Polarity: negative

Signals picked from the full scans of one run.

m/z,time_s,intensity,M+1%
172.829,971,3.4e1,-
523.344,971,2.7e1,-
608.195,971,2.4e1,-
926.673,971,2.1e1,-
437.335,972,4.2e1,-
543.441,972,4.2e1,-
845.359,972,4.0e1,-
200.855,972,3.9e1,-
945.665,972,3.2e1,-
667.514,972,2.9e1,-
547.472,972,1.8e1,-
934.709,972,1.6e1,-
701.514,972,3.1e1,-
433.324,972,2.3e1,-
249.147,972,1.7e1,-
931.674,973,5.9e1,-
871.649,973,5.5e1,-
973.494,973,2.0e1,-
127.871,973,1.3e1,-
628.449,973,4.8e1,-
727.518,973,4.7e1,-
630.388,973,3.6e1,-
824.393,973,1.7e1,-
705.490,974,4.1e1,-
1036.697,974,2.6e1,-
264.166,974,1.7e1,-
492.112,974,4.4e1,-
509.334,975,5.8e1,52
325.183,975,3.4e1,-
863.626,975,2.1e1,-
757.400,975,1.7e1,-
406.273,975,5.6e1,-
123.903,975,4.8e1,-
812.356,975,3.7e1,-
848.623,975,3.6e1,-
223.795,975,2.5e1,-
802.604,975,2.2e1,-
872.647,976,3.9e1,-
825.593,976,3.7e1,-
136.866,976,3.1e1,-
958.489,976,2.3e1,-
201.798,976,2.2e1,-
754.608,976,1.3e1,-
466.337,977,3.8e1,-
125.901,977,3.8e1,-
890.658,977,3.5e1,-
1029.567,977,3.0e1,-
496.329,977,2.7e1,-
225.801,977,2.2e1,-
682.525,977,4.4e1,-
725.557,977,3.4e1,-
906.701,977,2.9e1,-
170.830,977,2.4e1,-
873.640,978,5.4e1,-
918.655,978,4.7e1,-
709.563,978,3.1e1,-
857.605,978,1.5e1,-
118.900,978,1.5e1,-
860.628,978,4.1e1,-
1022.699,978,3.3e1,-
866.571,978,2.6e1,-
713.181,978,2.4e1,-
101.931,979,3.4e1,-
1035.722,979,2.4e1,-
834.612,979,1.9e1,-
938.658,979,2.0e1,-
687.503,980,4.5e1,-
1013.554,980,2.6e1,-
620.205,980,1.8e1,-
874.656,980,5.4e1,-
833.634,980,5.2e1,-
801.579,980,4.0e1,-
965.646,980,2.4e1,-
899.657,981,4.5e1,-
709.534,981,4.2e1,-
723.562,981,2.7e1,-
726.562,981,2.3e1,-
608.198,981,2.2e1,-
783.581,981,1.9e1,-
715.494,981,4.4e1,-
325.188,981,2.7e1,-
528.446,981,2.4e1,-
830.605,981,2.2e1,-
947.679,981,2.2e1,-
559.491,981,2.2e1,-
452.325,982,3.6e1,-
819.611,982,3.2e1,-
264.164,982,1.6e1,-
925.641,983,3.2e1,-
929.676,983,5.3e1,-
113.923,983,2.7e1,-
737.544,983,2.7e1,-
807.579,983,2.2e1,-
796.373,983,1.9e1,-
136.891,984,6.0e1,-
468.322,984,4.2e1,-
492.111,984,3.5e1,-
713.169,984,2.7e1,-
496.106,984,1.6e1,-
437.330,984,5.4e1,-
